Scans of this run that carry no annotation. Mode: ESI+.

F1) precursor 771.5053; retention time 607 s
117.0901 0.03
175.1344 0.04
184.0742 0.06
195.0031 1.00
196.0075 0.02
331.2127 0.03
389.2514 0.02
447.2935 0.04
491.2655 0.04
493.2783 0.10
494.2784 0.03
519.2959 0.06
521.3070 0.02
575.5085 0.18
576.5139 0.06
597.4941 0.10
598.4925 0.06
599.5066 0.03
621.4228 0.04
631.5713 0.02
769.4965 0.31
771.5046 0.96

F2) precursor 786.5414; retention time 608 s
184.0733 1.00
185.0746 0.06
599.5062 0.08
600.5084 0.03
659.6031 0.02
786.5426 0.45

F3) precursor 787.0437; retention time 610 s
184.0734 1.00
185.0738 0.04
335.2608 0.05
599.5079 0.09
600.5079 0.05
601.5196 0.03
603.5377 0.04
785.5307 0.07
787.0412 0.47

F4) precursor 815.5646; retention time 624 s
118.0864 0.03
175.1289 0.03
184.0716 0.18
337.1640 0.02
467.2524 0.03
505.3287 0.04
575.5062 0.12
576.5043 0.06
599.5037 0.03
603.5350 0.03
629.5554 0.08
630.5616 0.04
631.5673 0.17
632.5677 0.08
633.5779 0.03
671.5949 0.04
672.6017 0.03
687.6294 0.05
688.6260 0.03
745.4762 0.06
813.6368 0.03
815.5609 1.00

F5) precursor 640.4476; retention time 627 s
639.4033 0.03
640.4454 1.00
640.9465 0.66

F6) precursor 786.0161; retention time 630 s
123.1154 0.06
135.1167 0.04
183.0412 0.07
184.0731 1.00
185.0800 0.05
261.2220 0.03
263.2366 0.05
337.2725 0.08
575.5070 0.34
576.5074 0.11
577.5165 0.03
597.4908 0.50
598.4899 0.25
599.5001 0.30
600.5098 0.12
601.5184 0.13
602.5248 0.04
603.5390 0.13
604.5342 0.05
659.5967 0.08
762.5193 0.03
786.0185 0.70

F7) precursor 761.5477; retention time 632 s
95.0854 0.02
109.1012 0.02
183.0405 0.04
184.0722 0.05
239.2372 0.05
263.2364 0.05
313.2729 0.03
337.2763 0.03
339.1691 0.02
575.5051 1.00
576.5083 0.39
577.5150 0.10

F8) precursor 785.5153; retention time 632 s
95.0855 0.03
121.1012 0.03
183.0401 0.12
184.0733 1.00
185.0758 0.04
263.2367 0.08
313.2732 0.04
335.2587 0.04
337.2720 0.08
575.5036 0.38
576.5095 0.20
597.4896 0.69
598.4930 0.23
599.4998 0.25
600.5071 0.14
601.5176 0.19
602.5287 0.05
603.5351 0.18
604.5378 0.08
659.5967 0.13
660.6027 0.06
785.5147 0.65

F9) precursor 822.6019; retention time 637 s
101.0706 0.06
108.0858 0.13
115.0742 0.05
117.0892 0.10
123.0905 0.10
124.0870 1.00
125.0835 0.20
137.1080 0.04
166.1206 0.03
175.1324 0.11
183.0418 0.04
184.0722 0.05
233.1719 0.04
239.2393 0.06
263.2369 0.06
313.2734 0.05
337.2745 0.04
575.3731 0.03
575.5028 0.91
576.5088 0.41
577.5195 0.09
685.6226 0.04

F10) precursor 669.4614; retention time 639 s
109.1052 0.03
573.4888 0.04
575.4870 0.03
667.4075 0.29
669.4661 1.00

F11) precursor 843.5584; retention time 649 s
87.0433 0.02
99.0794 0.02
118.0880 0.02
124.0863 0.02
157.1211 0.02
200.1213 0.02
417.2516 0.03
475.2902 0.02
575.5052 0.03
591.3726 0.04
597.4932 0.05
598.5001 0.02
599.5001 0.03
649.4177 0.04
650.4120 0.02
659.6039 0.02
707.4534 0.02
765.5063 0.03
821.5551 0.02
823.5405 0.02
841.5727 0.02
843.5563 1.00

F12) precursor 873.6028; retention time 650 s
389.2510 0.04
505.3419 0.03
575.5047 0.05
593.2728 0.03
594.2849 0.03
597.4898 0.05
737.5108 0.04
853.5799 0.03
870.5726 0.04
873.6023 1.00

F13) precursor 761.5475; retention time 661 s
123.1166 0.02
183.0428 0.07
239.2377 0.04
263.2348 0.04
313.2737 0.06
337.1657 0.02
337.2767 0.03
339.1667 0.04
575.5054 1.00
576.5099 0.36
577.5136 0.11
578.5211 0.04

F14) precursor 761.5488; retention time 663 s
183.0423 0.06
239.2372 0.05
263.2360 0.04
313.2761 0.04
337.1624 0.02
337.2747 0.03
339.1646 0.05
575.5052 1.00
576.5073 0.42
577.5135 0.13
578.5118 0.02

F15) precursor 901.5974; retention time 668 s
87.0450 0.02
157.1224 0.02
258.1664 0.02
417.2534 0.03
418.2491 0.02
533.3245 0.02
591.3712 0.04
592.3691 0.02
649.4014 0.03
650.4050 0.02
707.4443 0.03
765.4919 0.03
823.5397 0.02
878.5913 0.02
879.0978 0.02
881.6105 0.02
899.1143 0.02
899.5559 0.02
899.6113 0.02
901.5980 1.00

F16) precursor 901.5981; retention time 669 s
87.0462 0.02
200.1220 0.02
229.1394 0.01
341.1992 0.02
417.2411 0.03
475.2888 0.03
533.3304 0.02
591.3718 0.04
649.4188 0.04
650.4323 0.02
707.4671 0.02
765.4979 0.01
766.5142 0.02
823.5496 0.02
824.5399 0.02
878.5945 0.02
879.0985 0.02
899.1191 0.02
899.6132 0.02
901.5980 1.00

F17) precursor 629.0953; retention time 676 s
309.1098 0.03
380.2468 0.03
629.0944 1.00

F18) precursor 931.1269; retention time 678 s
87.0433 0.02
157.1255 0.02
177.1200 0.02
417.2525 0.02
475.2818 0.03
533.3326 0.02
534.3373 0.02
591.3688 0.02
650.4186 0.02
679.4614 0.03
707.4601 0.05
765.5052 0.02
823.5452 0.02
881.5863 0.03
928.1230 0.02
928.6528 0.02
929.5896 0.02
931.1224 1.00

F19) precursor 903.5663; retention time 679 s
503.2422 0.08
504.2463 0.03
521.2593 0.06
537.2498 0.10
538.2573 0.20
539.2627 0.07
565.2461 0.28
566.2469 0.09
567.2512 0.04
581.2791 0.08
606.2510 0.03
607.2527 0.09
608.2589 0.03
624.2594 0.10
625.2673 0.71
626.2677 0.29
627.2717 0.04
885.5547 0.17
886.5629 0.08
887.5591 0.04
901.6028 0.06
903.5657 1.00

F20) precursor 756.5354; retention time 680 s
95.0859 0.07
148.9962 0.06
173.1517 0.06
183.0404 0.11
189.0051 0.09
203.0186 0.09
225.0409 0.07
239.0594 0.09
261.2151 0.06
335.1539 0.14
337.1674 0.77
338.1727 0.16
339.1635 0.23
369.3361 0.07
575.5060 1.00
576.5089 0.17
627.5229 0.10
629.5527 0.60
630.5580 0.25
631.5544 0.10
753.5364 0.08
756.5286 0.98

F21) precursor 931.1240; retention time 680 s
87.0444 0.03
117.0894 0.02
145.0850 0.01
157.1241 0.02
175.1313 0.02
359.2153 0.01
417.2397 0.02
475.2879 0.02
533.3325 0.02
591.3777 0.03
592.3785 0.01
649.4163 0.02
707.4521 0.03
708.4575 0.01
765.4919 0.01
824.5415 0.02
881.5925 0.02
928.1295 0.02
928.6575 0.02
931.1203 1.00

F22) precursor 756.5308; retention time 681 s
148.9982 0.08
183.0393 0.09
185.0092 0.05
189.0063 0.10
201.0050 0.07
225.0440 0.11
239.0592 0.10
253.0716 0.05
263.2343 0.05
335.1502 0.08
335.2592 0.05
337.1657 0.90
338.1681 0.17
339.1640 0.21
369.3338 0.11
575.5029 1.00
576.5106 0.24
629.5508 0.78
630.5561 0.24
631.5526 0.05
753.5306 0.09
756.5294 0.57

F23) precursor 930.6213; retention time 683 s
87.0442 0.03
175.1311 0.03
533.3357 0.03
575.4814 0.03
707.4648 0.03
823.5452 0.04
930.6200 1.00

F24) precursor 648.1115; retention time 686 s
337.1030 0.04
389.2409 0.04
447.2734 0.03
505.3289 0.03
648.1055 1.00

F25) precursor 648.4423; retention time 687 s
337.1081 0.05
380.2433 0.04
409.2680 0.03
438.2903 0.04
648.4412 1.00

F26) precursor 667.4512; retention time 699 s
651.4323 0.09
667.4534 1.00

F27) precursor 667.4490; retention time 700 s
115.9636 0.03
505.3260 0.03
651.4405 0.06
652.1079 0.03
667.4498 1.00

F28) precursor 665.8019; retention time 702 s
136.0588 0.44
496.3359 0.62
651.4461 0.56
651.7722 0.72
652.0917 1.00

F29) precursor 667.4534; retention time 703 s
331.2091 0.02
423.2599 0.02
438.2826 0.02
467.8145 0.02
475.2834 0.03
533.3271 0.02
563.3802 0.02
621.4185 0.02
651.4434 0.02
651.7692 0.04
652.1157 0.02
652.4395 0.03
665.5180 0.02
667.4517 1.00

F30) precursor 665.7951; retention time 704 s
136.0599 0.34
313.1996 0.36
371.2384 0.34
409.2539 0.43
481.3083 0.35
496.3263 0.41
496.8327 0.34
510.3307 0.62
651.4376 0.47
651.7658 1.00
652.1162 0.38
652.4329 0.48
663.5060 0.38

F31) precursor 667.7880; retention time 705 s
99.0812 0.02
380.2439 0.02
389.2503 0.02
409.2736 0.02
438.2821 0.02
447.2951 0.02
505.3468 0.03
525.3442 0.02
563.3888 0.02
646.4313 0.01
651.4450 0.02
651.7803 0.01
652.4396 0.02
665.5302 0.02
667.7881 1.00

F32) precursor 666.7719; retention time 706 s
467.3049 0.05
651.7700 0.07
652.1232 0.05
663.4637 0.07
666.7690 1.00

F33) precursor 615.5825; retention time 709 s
573.3628 0.02
615.5808 1.00

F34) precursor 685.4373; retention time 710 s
685.2727 0.01
685.4374 1.00

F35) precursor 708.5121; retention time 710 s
439.2091 0.09
495.2653 0.53
496.2696 0.18
497.2728 0.03
551.3294 0.77
552.3334 0.30
553.3254 0.08
597.4860 0.13
598.4911 0.06
599.4861 0.03
607.3931 1.00
608.3964 0.34
609.4029 0.08
663.3715 0.03
663.4546 0.81
664.4590 0.41
665.4579 0.07
705.4612 0.05
705.8005 0.03
706.1337 0.04

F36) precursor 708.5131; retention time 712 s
148.9967 0.05
261.2222 0.06
263.2428 0.06
495.2689 0.75
496.2736 0.14
551.3306 0.80
552.3350 0.36
597.4892 0.33
598.4818 0.10
607.3919 1.00
608.3989 0.37
609.3991 0.14
663.4583 0.85
664.4583 0.50
665.4535 0.09
705.4393 0.05
705.8018 0.08
706.1292 0.06

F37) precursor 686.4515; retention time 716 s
452.2793 0.03
481.8021 0.03
670.7849 0.08
671.1187 0.04
683.4425 0.03
686.4538 1.00

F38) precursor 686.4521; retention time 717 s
409.2759 0.03
438.2834 0.03
475.2874 0.03
559.5184 0.03
670.7824 0.03
671.1311 0.08
686.4510 1.00

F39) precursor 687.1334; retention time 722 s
313.1944 0.02
409.2669 0.02
563.3643 0.02
621.4246 0.02
671.1125 0.04
685.4329 0.13
687.1357 1.00

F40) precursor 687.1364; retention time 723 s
81.0289 0.01
342.2169 0.01
351.2295 0.01
447.2902 0.01
467.3111 0.01
563.3729 0.02
622.4195 0.01
670.7895 0.02
671.1155 0.02
679.4673 0.02
685.4389 0.08
687.1373 1.00

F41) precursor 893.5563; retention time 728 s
148.9984 0.05
538.2322 0.02
539.2426 1.00
540.2457 0.36
541.2501 0.07
583.2294 0.04
597.4893 0.03
614.2537 0.06
615.2561 0.36
616.2602 0.13
617.2591 0.03
723.4938 0.08
724.4964 0.05
893.5563 0.39

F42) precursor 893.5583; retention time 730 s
539.2427 1.00
540.2459 0.31
541.2480 0.06
583.2292 0.04
614.2521 0.05
615.2587 0.31
616.2622 0.12
617.2583 0.03
723.4949 0.03
893.5562 0.43

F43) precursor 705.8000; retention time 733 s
183.0345 0.04
576.5038 0.20
577.5104 0.05
687.4713 0.05
690.1189 0.05
690.4670 0.10
705.7966 1.00

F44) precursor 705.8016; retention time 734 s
338.2799 0.05
576.5100 0.12
577.5173 0.04
591.3688 0.04
597.4805 0.04
690.4546 0.06
705.7985 1.00

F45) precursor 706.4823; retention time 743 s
380.2423 0.02
409.2714 0.02
438.2748 0.02
505.3371 0.02
576.5018 0.02
577.5104 0.03
597.4742 0.02
706.4836 1.00

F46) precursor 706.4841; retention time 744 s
409.2632 0.05
467.8105 0.03
495.2710 0.02
577.5145 0.05
597.4862 0.03
706.4848 1.00

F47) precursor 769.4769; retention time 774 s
170.9831 0.03
194.9907 0.03
325.2122 0.11
327.2256 0.03
433.2011 0.03
467.2530 0.10
489.2348 0.13
490.2342 0.04
767.4210 0.04
769.4745 1.00

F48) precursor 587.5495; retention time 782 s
587.4186 0.01
587.5480 1.00

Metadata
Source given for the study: food metagenome
Instrument: maXis
This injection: material: Cilantro_raw; food category: food_source_plant; setting: solid material, frozen; method: C18 reverse phase UHPLC, ESI positive, Bruker maXis impact HD; extract: ethanol-water (19:1)
Title: GFOP - Food - Beverage - Data set 1
Keywords: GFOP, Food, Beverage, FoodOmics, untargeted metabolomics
